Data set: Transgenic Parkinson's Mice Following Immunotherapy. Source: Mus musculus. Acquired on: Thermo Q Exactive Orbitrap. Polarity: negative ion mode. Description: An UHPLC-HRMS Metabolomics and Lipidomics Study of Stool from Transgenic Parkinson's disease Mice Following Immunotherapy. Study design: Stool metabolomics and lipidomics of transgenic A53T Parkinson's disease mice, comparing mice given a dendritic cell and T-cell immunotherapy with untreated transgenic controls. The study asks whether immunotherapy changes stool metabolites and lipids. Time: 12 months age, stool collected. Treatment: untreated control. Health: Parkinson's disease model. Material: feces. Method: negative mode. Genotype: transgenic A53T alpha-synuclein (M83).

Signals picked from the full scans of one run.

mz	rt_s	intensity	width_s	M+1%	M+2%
497.848	75	1.5e4	18	-	-
951.772	76	3.5e4	45	-	-
932.777	76	1.5e4	25	-	-
607.846	76	3.9e4	109	-	-
667.846	76	3.2e4	31	-	-
465.841	76	2.1e4	189	-	-
931.778	76	1.4e4	9	-	-
883.785	77	1.8e4	16	-	-
580.157	77	1.4e4	3	-	-
520.878	77	2.0e4	21	-	-
501.918	77	1.4e4	2	-	-
357.000	77	1.3e4	2	-	-
586.904	78	2.6e4	85	-	-
844.805	78	1.5e4	13	-	-
714.845	78	1.3e4	11	-	-
725.892	78	3.0e4	45	-	-
249.003	78	2.9e4	13	-	-
385.016	78	1.9e4	7	-	-
248.982	78	1.7e4	6	-	-
1070.749	78	1.4e4	9	-	-
819.821	78	1.4e4	4	-	-
540.331	79	4.2e4	6	28	-
461.846	79	3.5e4	195	-	-
723.803	79	1.6e4	28	-	-
920.825	79	1.4e4	7	-	-
656.828	79	1.3e4	4	-	-
588.825	79	5.4e4	61	-	-
248.997	79	3.1e4	2	-	-
724.800	79	2.9e4	55	-	-
212.940	79	2.3e4	11	-	-
248.927	79	2.1e4	4	-	-
385.006	79	2.0e4	2	-	-
384.854	79	1.7e4	11	-	-
761.821	79	3.0e4	51	-	-
212.878	79	1.9e4	13	-	-
248.989	79	1.5e4	2	-	-
803.823	79	1.4e4	5	-	-
248.916	80	1.6e4	6	-	-
607.410	80	3.9e4	7	38	-
385.951	80	1.8e4	4	-	-
784.848	81	1.6e4	30	-	-
605.888	81	1.4e4	4	-	-
620.905	81	1.5e4	23	-	-
452.279	82	1.5e4	4	-	-
664.846	82	1.3e4	20	-	-
462.913	82	3.6e4	139	-	-
1466.720	82	1.7e4	33	-	-
942.814	83	1.5e4	8	-	-
479.881	83	1.5e4	7	-	-
1087.748	83	2.5e4	51	-	-
271.228	83	1.9e4	25	-	-
655.894	83	1.9e4	140	-	-
589.827	83	1.5e4	13	-	-
1090.747	83	1.5e4	6	-	-
803.823	83	1.3e4	10	-	-
384.861	84	2.2e4	17	-	-
678.447	84	5.4e4	8	38	-
248.939	84	2.1e4	6	-	-
1070.750	84	1.4e4	12	-	-
212.894	84	1.3e4	2	-	-
248.921	85	3.3e4	17	-	-
941.764	85	2.5e4	46	-	-
440.890	85	1.4e4	11	-	-
1208.746	85	1.8e4	35	-	-
1095.768	86	1.5e4	15	-	-
212.897	86	1.8e4	12	-	-
426.923	87	1.4e4	19	-	-
868.775	87	1.3e4	3	-	-
602.813	87	2.4e4	139	-	-
828.767	87	2.2e4	63	-	-
656.776	87	1.3e4	4	-	-
248.996	88	2.3e4	5	-	-
1075.741	88	2.0e4	40	-	-
931.778	88	1.6e4	35	-	-
212.939	88	1.9e4	4	-	-
480.927	88	4.8e4	132	-	-
385.015	88	1.9e4	4	-	-
726.802	88	1.7e4	40	-	-
212.928	89	1.6e4	3	-	-
384.976	89	1.5e4	5	-	-
593.394	89	1.5e4	6	-	-
248.935	89	1.3e4	2	-	-
403.286	89	2.0e4	11	-	-
212.897	89	1.6e4	3	-	-
920.824	89	1.5e4	25	-	-
1460.702	90	1.6e4	16	-	-
1100.781	90	1.6e4	9	-	-
391.286	90	1.4e4	11	-	-
1073.771	90	1.6e4	29	-	-
1210.743	90	1.4e4	6	-	-
212.896	90	1.7e4	2	-	-
682.886	91	6.4e4	148	-	-
566.838	91	1.7e4	20	-	-
719.860	91	1.4e4	4	-	-
932.776	92	1.3e4	8	-	-
248.940	92	1.8e4	5	-	-
1225.727	92	1.6e4	14	-	-
478.959	92	1.5e4	40	-	-
330.872	92	1.6e4	10	-	-
226.990	92	1.5e4	14	-	-
271.228	92	1.4e4	2	-	-
248.997	93	1.6e4	4	-	-
790.867	93	1.5e4	11	-	-
702.813	93	1.5e4	13	-	-
541.859	93	5.0e4	190	-	-
212.897	93	2.5e4	3	-	-
1017.896	93	1.8e4	47	-	-
327.901	94	1.8e4	3	-	-
650.926	94	1.5e4	5	-	-
1065.813	94	1.4e4	11	-	-
248.917	94	2.4e4	13	-	-
524.336	94	1.7e4	6	-	-
1095.768	94	1.3e4	2	-	-
976.764	95	1.3e4	4	-	-
395.894	95	5.7e4	2	-	-
1078.789	95	1.7e4	32	-	-
300.903	95	1.7e4	2	-	-
384.977	95	1.4e4	3	-	-
249.012	96	1.5e4	4	-	-
312.905	96	1.4e4	6	-	-
351.821	96	1.3e4	2	-	-
1089.752	96	2.3e4	38	-	-
389.306	96	1.3e4	4	-	-
1108.718	97	1.4e4	5	-	-
790.868	98	1.7e4	8	-	-
212.936	98	1.6e4	2	-	-
436.284	98	4.2e4	7	26	-
817.800	99	1.7e4	23	-	-
942.813	99	1.5e4	9	-	-
1090.749	99	1.5e4	10	-	-
249.001	99	3.0e4	6	-	-
248.982	99	2.0e4	14	-	-
384.976	99	1.5e4	14	-	-
1210.743	99	1.3e4	8	-	-
212.897	100	2.6e4	5	-	-
733.830	100	1.4e4	13	-	-
1095.768	100	1.3e4	8	-	-
926.812	100	1.3e4	5	-	-
463.843	100	4.6e4	199	-	-
248.925	100	3.0e4	8	-	-
212.943	100	2.8e4	4	-	-
384.864	100	2.1e4	4	-	-
385.013	100	2.1e4	8	-	-
1070.749	100	1.5e4	13	-	-
976.764	100	1.3e4	3	-	-
1189.755	100	1.6e4	28	-	-
980.778	100	1.4e4	19	-	-
226.990	102	1.5e4	6	-	-
708.829	102	1.7e4	42	-	-
248.994	102	1.6e4	8	-	-
959.794	102	1.5e4	28	-	-
212.897	103	2.9e4	3	-	-
212.928	103	1.7e4	10	-	-
317.875	103	1.3e4	17	-	-
271.228	103	2.3e4	12	-	-
384.856	104	2.3e4	4	-	-
330.872	104	1.4e4	12	-	-
1090.747	104	1.3e4	4	-	-
733.798	105	1.5e4	5	-	-
212.940	105	3.2e4	5	-	-
212.878	105	3.1e4	9	-	-
212.903	105	4.8e4	51	-	-
650.926	105	1.6e4	13	-	-
226.988	105	1.5e4	30	-	-
494.326	106	5.9e4	8	32	-
212.945	106	3.8e4	6	-	-
733.830	106	1.7e4	18	-	-
537.818	106	1.5e4	85	-	-
736.790	107	5.4e4	68	-	-
623.338	107	4.3e4	7	-	-
723.803	107	2.3e4	42	-	-
971.752	107	1.6e4	46	-	-
501.918	107	1.5e4	12	-	-
947.785	107	1.4e4	3	-	-
249.004	107	3.9e4	6	-	-
675.785	107	2.2e4	91	-	-
738.788	107	1.6e4	10	-	-
355.891	107	1.5e4	24	-	-
211.925	107	1.4e4	51	-	-
592.821	107	1.4e4	8	-	-
672.835	108	3.3e4	60	-	-
456.847	108	1.3e4	10	-	-
520.870	108	4.2e4	134	-	-
327.902	108	2.4e4	64	-	-
942.780	108	2.3e4	6	-	-
726.803	108	2.2e4	70	-	-
248.994	108	1.7e4	3	-	-
832.834	108	1.6e4	23	-	-
742.824	108	1.5e4	7	-	-
1100.782	108	1.3e4	13	-	-
312.905	108	1.3e4	25	-	-
654.778	108	1.3e4	7	-	-
457.846	108	1.3e4	6	-	-
567.903	108	1.3e4	7	-	-
635.893	109	4.6e4	23	-	-
328.875	109	4.4e4	137	-	-
590.824	109	3.5e4	67	-	-
597.820	109	3.2e4	142	-	-
736.829	109	2.5e4	25	-	-
254.899	109	1.7e4	27	-	-
803.823	109	1.4e4	9	-	-
786.769	109	1.4e4	15	-	-
462.299	109	2.5e4	9	-	-
535.864	109	4.1e4	192	-	-
248.919	109	3.5e4	9	-	-
212.941	109	2.7e4	4	-	-
602.849	109	2.6e4	36	-	-
385.008	109	2.2e4	2	-	-
248.928	109	2.1e4	5	-	-
520.963	109	2.0e4	13	-	-
311.906	109	1.6e4	21	-	-
599.817	110	3.1e4	170	-	-
248.939	110	2.2e4	20	-	-
523.918	110	1.3e4	2	-	-
212.897	110	2.5e4	4	-	-
520.857	110	1.9e4	3	-	-
595.819	110	3.7e4	67	-	-
381.923	110	2.4e4	32	-	-
806.810	111	4.7e4	87	-	-
677.837	111	3.5e4	150	-	-
520.878	111	2.8e4	70	-	-
518.803	111	2.8e4	192	-	-
727.802	111	2.1e4	16	-	-
689.810	111	2.0e4	22	-	-
671.840	112	4.0e4	53	-	-
814.807	112	3.5e4	32	-	-
656.776	112	1.8e4	16	-	-
455.848	112	4.0e4	109	-	-
226.990	112	1.7e4	30	-	-
636.890	113	3.0e4	131	-	-
248.908	113	1.4e4	2	-	-
212.883	113	3.6e4	20	-	-
589.827	113	1.6e4	4	-	-
811.373	114	2.0e4	7	-	-
200.859	114	1.6e4	33	-	-
640.912	115	1.5e4	34	-	-
274.829	115	1.3e4	6	-	-
854.740	115	1.3e4	12	-	-
248.971	115	4.4e4	6	-	-
796.801	116	1.3e4	9	-	-
248.924	116	3.1e4	5	-	-
212.936	116	2.0e4	5	-	-
1100.781	117	1.4e4	3	-	-
416.873	117	1.3e4	7	-	-
248.998	117	3.7e4	7	-	-
212.896	117	2.4e4	5	-	-
784.848	118	1.5e4	6	-	-
384.976	118	1.4e4	4	-	-
212.921	119	5.3e4	78	-	-
249.002	119	4.5e4	10	-	-
385.014	119	3.0e4	12	-	-
248.916	119	2.0e4	3	-	-
212.946	119	3.5e4	6	-	-
947.786	119	1.6e4	22	-	-
248.920	120	3.3e4	9	-	-
385.008	120	2.5e4	7	-	-
511.900	120	1.6e4	13	-	-
477.344	120	1.5e4	5	-	-
286.027	120	1.3e4	5	-	-
384.857	121	2.3e4	8	-	-
212.939	121	2.0e4	4	-	-
1002.763	121	1.5e4	11	-	-
461.920	121	5.1e4	148	-	-
405.302	121	3.5e4	12	-	-
1087.749	121	1.5e4	10	-	-
1502.691	122	1.3e4	17	-	-
212.897	122	2.4e4	8	-	-
244.901	122	1.5e4	11	-	-
457.845	122	1.4e4	3	-	-
520.857	122	1.3e4	8	-	-
519.294	122	1.3e4	5	-	-
1042.817	122	1.3e4	9	-	-
526.870	122	1.3e4	3	-	-
1156.735	123	1.5e4	11	-	-
297.908	123	1.5e4	8	-	-
271.228	123	1.3e4	12	-	-
248.982	123	1.8e4	12	-	-
212.928	123	1.6e4	11	-	-
384.976	123	1.5e4	5	-	-
553.866	124	1.5e4	7	-	-
269.213	124	1.3e4	8	-	-
362.876	124	1.3e4	5	-	-
543.859	125	1.4e4	4	-	-
832.835	125	1.3e4	7	-	-
972.742	125	2.9e4	106	-	-
1120.765	125	2.5e4	93	-	-
212.938	125	2.3e4	2	-	-
1214.764	125	1.4e4	11	-	-
248.928	126	2.3e4	8	-	-
478.887	127	1.6e4	14	-	-
790.868	127	1.5e4	18	-	-
212.878	128	3.1e4	29	-	-
248.999	128	3.7e4	7	-	-
212.942	128	3.2e4	9	-	-
385.010	128	2.8e4	7	-	-
212.883	128	2.6e4	9	-	-
384.895	128	1.6e4	4	-	-
520.963	128	1.4e4	2	-	-
248.986	128	1.3e4	3	-	-
248.994	128	2.1e4	2	-	-
212.938	128	1.9e4	2	-	-
1092.740	128	1.6e4	7	-	-
279.818	128	1.5e4	13	-	-
457.846	129	1.3e4	7	-	-
386.822	130	2.0e4	212	-	-
976.764	130	1.6e4	17	-	-
803.823	130	1.3e4	9	-	-
254.899	130	1.3e4	13	-	-
511.900	131	1.5e4	8	-	-
334.898	131	1.3e4	14	-	-
660.825	131	1.7e4	55	-	-
319.873	131	1.6e4	158	-	-
392.896	132	2.1e4	29	-	-
796.801	132	1.7e4	29	-	-
697.205	132	1.4e4	5	-	-
384.868	132	1.3e4	3	-	-
1226.722	132	1.3e4	11	-	-
505.897	132	2.0e4	35	-	-
1087.748	132	1.8e4	41	-	-
932.777	132	1.5e4	16	-	-
572.853	132	1.4e4	9	-	-
432.860	132	1.3e4	12	-	-
719.861	132	1.3e4	9	-	-
750.873	133	3.5e4	99	-	-
212.897	134	2.8e4	11	-	-
248.982	134	2.2e4	20	-	-
212.928	134	2.0e4	7	-	-
384.976	134	1.7e4	11	-	-
620.836	135	1.3e4	4	-	-
249.005	136	2.1e4	5	-	-
212.946	136	1.7e4	5	-	-
226.990	136	1.6e4	3	-	-
214.919	136	1.4e4	23	-	-
450.928	136	5.8e4	176	-	-
589.826	136	1.5e4	5	-	-
385.013	137	2.0e4	3	-	-
478.959	137	1.3e4	66	-	-
378.894	137	1.3e4	9	-	-
1002.763	137	1.3e4	5	-	-
836.766	137	4.0e4	188	-	-
832.834	138	1.4e4	6	-	-
416.873	138	1.4e4	13	-	-
690.862	138	6.3e4	145	-	-
212.897	138	1.9e4	2	-	-
1042.817	138	1.6e4	21	-	-
248.998	139	2.9e4	3	-	-
384.852	139	2.4e4	9	-	-
385.008	139	2.0e4	2	-	-
847.814	139	1.6e4	25	-	-
1242.696	139	1.4e4	23	-	-
211.925	139	1.4e4	6	-	-
248.927	139	2.3e4	4	-	-
384.895	139	1.6e4	8	-	-
786.769	139	1.4e4	21	-	-
1256.739	139	1.3e4	14	-	-
976.763	140	1.9e4	138	-	-
1331.747	140	1.6e4	30	-	-
248.922	140	2.8e4	6	-	-
378.302	140	1.9e4	8	-	-
1112.738	140	1.5e4	22	-	-
890.802	140	1.3e4	6	-	-
212.883	141	2.8e4	9	-	-
391.322	141	1.7e4	9	-	-
884.786	141	1.5e4	22	-	-
469.873	141	1.4e4	81	-	-
249.001	141	3.9e4	15	-	-
385.013	141	2.7e4	8	-	-
327.234	141	2.1e4	9	-	-
521.033	141	1.4e4	4	-	-
934.775	141	3.5e4	154	-	-
212.929	141	1.5e4	11	-	-
248.930	141	1.5e4	6	-	-
733.828	141	1.4e4	10	-	-
970.746	142	6.8e4	154	-	-
212.897	142	2.2e4	4	-	-
719.860	142	1.5e4	5	-	-
1068.751	142	1.4e4	8	-	-
212.922	142	4.9e4	82	-	-
1156.736	142	1.3e4	11	-	-
254.899	142	1.3e4	2	-	-
519.919	143	3.3e4	167	-	-
457.846	143	1.7e4	6	-	-
271.228	143	1.3e4	10	-	-
477.847	143	1.3e4	5	-	-
568.363	143	4.9e4	9	-	-
334.898	143	1.5e4	4	-	-
226.990	143	1.6e4	10	-	-
620.837	143	1.4e4	9	-	-
249.004	144	2.0e4	3	-	-
569.367	144	1.8e4	7	-	-
385.019	144	1.4e4	3	-	-
248.920	145	3.1e4	2	-	-
554.887	145	2.4e4	120	-	-
868.772	146	1.4e4	6	-	-
1036.800	146	1.4e4	4	-	-
212.925	147	2.7e4	32	-	-
478.887	147	1.4e4	6	-	-
832.834	148	1.3e4	2	-	-
735.796	148	1.5e4	19	-	-
249.004	148	2.3e4	4	-	-
